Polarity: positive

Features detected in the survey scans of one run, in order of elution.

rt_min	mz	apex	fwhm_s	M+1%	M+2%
15.82	687.619	1.9e1	6	-	-
15.82	486.469	1.9e1	6	-	-
15.82	115.968	1.8e1	5	-	-
15.83	538.497	6.9e1	25	-	-
15.83	650.617	5.5e1	7	-	-
15.83	526.503	4.9e1	8	-	-
15.83	688.628	3.9e1	2	-	-
15.83	514.491	1.9e1	4	-	-
15.84	576.507	7.6e1	23	-	-
15.84	604.539	6.6e1	9	-	-
15.84	534.465	4.5e1	15	-	-
15.84	656.564	2.5e1	5	-	-
15.84	115.970	2.1e1	9	-	-
15.84	511.471	2.0e1	3	-	-
15.84	928.189	1.4e1	3	-	-
15.85	551.500	5.0e1	4	-	-
15.85	646.583	4.9e1	4	-	-
15.85	586.506	3.0e1	5	-	-
15.85	117.964	1.5e1	7	-	-
15.86	590.517	7.5e1	9	-	-
15.86	554.531	7.1e1	13	-	-
15.86	144.986	5.4e1	5	-	-
15.86	700.625	3.7e1	7	-	-
15.86	628.549	3.6e1	4	-	-
15.86	663.604	3.1e1	5	-	-
15.86	704.632	2.7e1	6	-	-
15.86	527.493	2.6e1	8	-	-
15.86	273.158	2.4e1	7	-	-
15.86	505.214	1.9e1	4	-	-
15.86	669.561	1.8e1	3	-	-
15.86	513.482	1.5e1	3	-	-
15.86	495.443	1.5e1	3	-	-
15.86	715.144	2.1e1	5	-	-
15.86	730.673	2.0e1	6	-	-
15.87	562.494	7.4e1	23	-	-
15.87	608.565	7.1e1	6	-	-
15.87	485.317	5.8e1	11	-	-
15.87	638.599	5.5e1	5	-	-
15.87	630.552	5.0e1	21	-	-
15.87	100.019	2.4e1	6	-	-
15.87	657.556	1.8e1	4	-	-
15.88	588.515	6.5e1	10	-	-
15.88	182.964	4.5e1	11	-	-
15.88	605.538	4.3e1	2	-	-
15.88	600.501	3.8e1	7	-	-
15.88	584.568	3.1e1	10	-	-
15.88	711.402	3.0e1	5	-	-
15.88	659.571	2.6e1	3	-	-
15.88	484.458	2.2e1	10	-	-
15.88	545.445	1.8e1	3	-	-
15.88	102.136	1.6e1	7	-	-
15.89	141.981	4.8e1	6	-	-
15.89	601.368	4.8e1	3	-	-
15.89	339.167	4.8e1	3	-	-
15.89	674.600	4.3e1	14	-	-
15.89	614.512	3.7e1	6	-	-
15.89	631.547	3.7e1	4	-	-
15.89	623.581	3.3e1	5	-	-
15.89	670.565	3.0e1	6	-	-
15.89	692.651	3.0e1	4	-	-
15.89	668.569	2.9e1	5	-	-
15.89	547.460	2.2e1	3	-	-
15.90	624.593	6.2e1	12	-	-
15.90	579.524	5.6e1	38	-	-
15.90	662.599	5.5e1	5	-	-
15.90	574.490	5.2e1	18	-	-
15.90	520.458	3.6e1	4	-	-
15.90	690.631	3.6e1	5	65	-
15.90	283.257	3.4e1	3	-	-
15.90	494.445	3.0e1	3	-	-
15.90	615.513	2.9e1	5	-	-
15.90	436.345	2.4e1	6	-	-
15.90	533.431	1.8e1	8	-	-
15.90	765.388	1.7e1	10	-	-
15.90	822.465	1.7e1	4	-	-
15.90	450.346	1.3e1	5	-	-
15.91	595.561	4.7e1	9	-	-
15.91	413.244	4.0e1	5	-	-
15.91	539.495	4.0e1	3	-	-
15.91	609.574	3.5e1	2	-	-
15.91	689.621	2.3e1	8	-	-
15.91	136.022	1.4e1	10	-	-
15.91	606.560	8.0e1	6	-	-
15.91	646.577	5.6e1	2	-	-
15.91	510.466	4.1e1	10	-	-
15.91	512.484	4.1e1	9	-	-
15.91	534.472	3.9e1	9	-	-
15.91	635.579	3.8e1	5	-	-
15.91	141.001	3.8e1	10	-	-
15.91	629.548	2.7e1	3	-	-
15.91	103.961	2.1e1	12	-	-
15.91	626.506	2.1e1	3	-	-
15.91	182.187	1.9e1	3	-	-
15.91	395.193	1.8e1	3	-	-
15.91	567.334	1.7e1	4	-	-
15.91	519.447	1.5e1	5	-	-
15.91	726.617	1.5e1	3	-	-
15.92	568.542	7.4e1	11	-	-
15.92	536.484	7.2e1	20	-	-
15.92	596.560	6.6e1	3	-	-
